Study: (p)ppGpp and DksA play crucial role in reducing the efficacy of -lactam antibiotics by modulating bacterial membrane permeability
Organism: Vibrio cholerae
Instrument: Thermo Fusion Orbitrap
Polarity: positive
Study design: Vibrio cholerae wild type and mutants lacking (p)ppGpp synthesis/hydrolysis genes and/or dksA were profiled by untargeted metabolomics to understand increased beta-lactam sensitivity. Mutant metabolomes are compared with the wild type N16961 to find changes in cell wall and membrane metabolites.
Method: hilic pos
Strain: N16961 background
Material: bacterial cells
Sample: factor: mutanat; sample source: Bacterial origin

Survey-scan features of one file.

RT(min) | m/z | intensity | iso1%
22.04 | 631.4864 | 6.1e3 | -
22.07 | 512.5639 | 7.0e3 | -
22.07 | 839.6040 | 5.6e3 | -
22.07 | 947.2849 | 5.2e3 | -
22.07 | 717.3989 | 5.0e3 | -
22.07 | 886.4939 | 4.7e3 | -
22.10 | 586.4967 | 4.7e3 | -
22.13 | 414.4057 | 4.9e3 | -
22.16 | 128.1435 | 1.3e4 | -
22.16 | 99.1170 | 5.2e3 | -
22.19 | 972.1332 | 5.5e3 | -
22.22 | 159.1129 | 5.0e3 | -
22.25 | 930.2738 | 4.8e3 | -
22.28 | 870.5195 | 5.6e3 | -
22.28 | 467.1681 | 4.8e3 | -
22.28 | 273.1673 | 4.6e3 | -
22.30 | 844.6346 | 5.4e3 | -
22.36 | 686.2008 | 5.1e3 | -
22.39 | 974.1301 | 6.4e3 | -
22.39 | 721.3932 | 6.2e3 | -
22.42 | 304.2999 | 6.6e3 | -
22.42 | 570.4579 | 5.5e3 | -
22.42 | 663.4354 | 4.9e3 | -
22.45 | 779.8494 | 5.2e3 | -
22.48 | 347.3157 | 5.7e3 | -
22.54 | 329.1726 | 5.1e3 | -
22.54 | 343.2246 | 5.0e3 | -
22.57 | 169.0374 | 5.3e3 | -
22.57 | 235.1904 | 5.1e3 | -
22.60 | 276.2536 | 5.6e3 | -
22.63 | 511.1942 | 5.7e3 | -
22.63 | 968.2148 | 4.9e3 | -
22.66 | 792.7902 | 5.5e3 | -
22.66 | 957.1959 | 5.1e3 | -
22.66 | 849.5908 | 5.1e3 | -
22.75 | 453.1675 | 4.8e4 | 35
22.75 | 416.2149 | 1.5e4 | -
22.78 | 528.4108 | 5.1e3 | -
22.78 | 399.2508 | 4.6e3 | -
22.93 | 433.2416 | 3.5e4 | -
22.93 | 434.3127 | 2.3e4 | -
